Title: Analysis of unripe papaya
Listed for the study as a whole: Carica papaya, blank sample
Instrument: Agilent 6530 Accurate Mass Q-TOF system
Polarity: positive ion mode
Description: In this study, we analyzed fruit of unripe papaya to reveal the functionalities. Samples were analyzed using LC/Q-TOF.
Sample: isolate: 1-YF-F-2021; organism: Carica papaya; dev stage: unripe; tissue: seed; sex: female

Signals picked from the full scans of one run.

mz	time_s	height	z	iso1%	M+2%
279.159	2491	1.5e3	-	-	-
427.378	2491	1.4e3	-	-	-
172.098	2492	1.5e3	-	-	-
127.072	2492	1.2e3	-	-	-
261.110	2493	2.4e3	-	-	-
239.129	2494	3.5e3	-	-	-
155.136	2494	1.2e3	-	-	-
427.373	2496	1.2e3	-	-	-
112.086	2499	1.8e3	-	-	-
786.595	2500	1.5e3	1	59	-
155.141	2503	1.3e3	-	-	-
118.085	2503	2.9e3	-	-	-
392.284	2504	1.2e3	-	-	-
338.338	2504	2.3e3	-	-	-
175.105	2505	1.2e3	-	-	-
270.168	2506	1.2e3	-	-	-
230.243	2506	1.4e3	-	-	-
172.096	2508	1.8e3	-	-	-
130.157	2508	1.6e3	-	-	-
279.157	2508	1.3e3	-	-	-
163.130	2509	3.1e3	-	-	-
141.112	2512	2.6e3	-	-	-
230.244	2513	1.5e3	-	-	-
368.425	2514	1.2e3	-	-	-
157.081	2514	1.3e3	-	-	-
475.348	2514	2.4e3	-	-	-
228.193	2514	1.8e3	-	-	-
158.086	2515	1.2e3	-	-	-
338.339	2516	1.6e3	-	-	-
270.169	2516	1.2e3	-	-	-
419.311	2517	1.7e3	-	-	-
157.085	2518	1.3e3	-	-	-
114.090	2520	1.7e3	-	-	-
130.049	2521	1.3e3	-	-	-
107.069	2521	1.3e3	-	-	-
338.339	2522	1.4e3	-	-	-
59.058	2522	1.3e3	-	-	-
228.195	2522	1.5e3	-	-	-
270.168	2522	1.4e3	-	-	-
228.194	2523	1.5e3	-	-	-
193.140	2525	1.3e3	-	-	-
238.179	2525	1.3e3	-	-	-
157.085	2526	1.2e3	-	-	-
130.050	2529	1.3e3	-	-	-
239.126	2530	3.7e3	-	-	-
228.193	2534	1.5e3	-	-	-
157.082	2537	1.3e3	-	-	-
391.283	2537	1.3e3	-	-	-
130.051	2541	1.3e3	-	-	-
59.054	2542	1.2e3	-	-	-
130.049	2542	1.3e3	-	-	-
171.147	2553	1.5e3	-	-	-
144.980	2555	1.8e3	-	-	-
266.014	2556	1.5e3	-	-	-
170.049	2556	1.3e3	-	-	-
242.999	2557	1.4e3	-	-	-
282.028	2557	2.0e3	-	-	-
239.963	2558	1.4e3	-	-	-
296.941	2558	2.3e3	-	-	-
354.976	2558	1.2e3	-	-	-
184.966	2559	2.3e3	-	-	-
337.967	2559	1.7e3	-	-	-
268.945	2559	1.4e3	-	-	-
338.966	2559	1.2e3	-	-	-
169.051	2559	1.9e3	-	-	-
265.013	2560	3.7e3	-	-	-
128.023	2560	3.0e3	-	-	-
183.962	2560	2.2e3	-	-	-
130.050	2561	1.2e3	-	-	-
170.048	2561	1.3e3	-	-	-
267.012	2561	1.4e3	-	-	-
129.022	2561	2.7e3	-	-	-
185.064	2562	2.0e3	-	-	-
298.942	2562	1.2e3	-	-	-
152.036	2563	3.3e3	-	-	-
144.980	2563	1.3e3	-	-	-
153.032	2563	3.6e3	-	-	-
241.002	2563	3.2e3	-	-	-
184.968	2564	2.4e3	-	-	-
171.150	2564	1.2e3	-	-	-
68.982	2564	1.9e3	-	-	-
66.019	2564	2.3e3	-	-	-
257.937	2565	1.4e3	-	-	-
256.978	2566	1.3e3	-	-	-
170.047	2567	1.2e3	-	-	-
184.977	2568	2.2e3	-	-	-
296.941	2568	1.4e3	-	-	-
312.918	2569	2.0e3	-	-	-
184.980	2570	2.5e3	-	-	-
200.936	2571	1.2e3	-	-	-
259.932	2571	1.2e3	-	-	-
257.938	2571	1.7e3	-	-	-
257.940	2574	1.5e3	-	-	-
200.937	2574	1.3e3	-	-	-
199.939	2574	1.5e3	-	-	-
143.958	2574	2.2e3	-	-	-
185.062	2575	1.4e3	-	-	-
240.994	2575	1.3e3	-	-	-
256.979	2575	1.7e3	-	-	-
328.894	2577	1.3e3	-	-	-
167.011	2578	1.3e3	-	-	-
145.954	2578	1.3e3	-	-	-
255.939	2579	1.3e3	-	-	-
185.064	2580	1.2e3	-	-	-
99.969	2580	2.2e3	-	-	-
184.982	2580	2.1e3	-	-	-
140.960	2580	1.8e3	-	-	-
214.915	2582	3.6e3	-	-	-
312.917	2583	1.2e3	-	-	-
182.961	2584	2.8e3	-	-	-
143.958	2584	2.6e3	-	-	-
257.937	2584	1.3e3	-	-	-
224.988	2585	1.2e3	-	-	-
261.105	2586	1.5e3	-	-	-
256.978	2586	1.5e3	-	-	-
261.108	2588	1.6e3	-	-	-
140.960	2589	2.0e3	-	-	-
163.074	2591	2.1e3	-	-	-
182.960	2592	2.4e3	-	-	-
144.981	2592	2.4e3	-	-	-
214.916	2594	2.5e3	-	-	-
184.985	2595	1.3e3	-	-	-
255.940	2595	1.4e3	-	-	-
182.967	2596	2.1e3	-	-	-
152.034	2596	1.5e3	-	-	-
184.984	2598	1.5e3	-	-	-
140.960	2599	1.8e3	-	-	-
129.021	2600	1.4e3	-	-	-
118.087	2600	1.4e3	-	-	-
182.964	2606	2.1e3	-	-	-
239.964	2607	2.2e3	-	-	-
151.949	2607	1.4e3	-	-	-
255.937	2608	2.0e3	-	-	-
152.035	2609	1.7e3	-	-	-
140.962	2611	1.3e3	-	-	-
182.966	2612	2.0e3	-	-	-
239.128	2612	2.0e3	-	-	-
255.937	2612	1.6e3	-	-	-
143.958	2612	1.2e3	-	-	-
140.958	2617	1.5e3	-	-	-
182.972	2620	1.7e3	-	-	-
214.912	2622	1.8e3	-	-	-
239.126	2622	1.4e3	-	-	-
255.936	2622	2.1e3	-	-	-
182.967	2624	2.1e3	-	-	-
239.128	2624	1.5e3	-	-	-
149.951	2626	3.6e3	-	-	-
153.947	2626	1.7e3	-	-	-
121.051	2626	2.6e3	-	-	-
182.972	2627	1.9e3	-	-	-
239.129	2627	1.5e3	-	-	-
129.022	2628	1.3e3	-	-	-
158.970	2628	1.8e3	-	-	-
255.937	2629	2.0e3	-	-	-
158.973	2629	1.8e3	-	-	-
239.130	2630	1.4e3	-	-	-
128.023	2630	1.4e3	-	-	-
146.979	2631	2.3e3	-	-	-
182.969	2632	1.8e3	-	-	-
182.974	2633	2.0e3	-	-	-
223.987	2635	2.9e3	-	-	-
239.963	2636	1.6e3	-	-	-
239.126	2636	1.5e3	-	-	-
140.959	2638	1.3e3	-	-	-
198.938	2639	2.1e3	-	-	-
163.073	2643	1.2e3	-	-	-
143.958	2646	1.2e3	-	-	-
239.125	2647	1.2e3	-	-	-
230.887	2650	1.2e3	-	-	-
153.947	2650	1.6e3	-	-	-
182.972	2652	2.1e3	-	-	-
143.957	2652	1.3e3	-	-	-
255.936	2653	2.2e3	-	-	-
255.936	2654	1.9e3	-	-	-
158.001	2655	1.2e3	-	-	-
163.073	2657	1.3e3	-	-	-
153.949	2657	1.6e3	-	-	-
140.955	2658	1.4e3	-	-	-
158.969	2660	2.4e3	-	-	-
239.965	2662	1.4e3	-	-	-
239.126	2664	1.2e3	-	-	-
129.020	2664	1.3e3	-	-	-
153.947	2665	1.4e3	-	-	-
163.073	2665	1.2e3	-	-	-
153.949	2665	1.2e3	-	-	-
158.970	2669	2.3e3	-	-	-
140.954	2670	1.8e3	-	-	-
128.023	2672	1.5e3	-	-	-
140.951	2677	2.1e3	-	-	-
185.062	2679	1.2e3	-	-	-
239.964	2680	1.3e3	-	-	-
182.975	2681	2.0e3	-	-	-
182.975	2684	2.0e3	-	-	-
130.960	2688	1.2e3	-	-	-
198.939	2691	1.6e3	-	-	-
182.973	2693	2.0e3	-	-	-
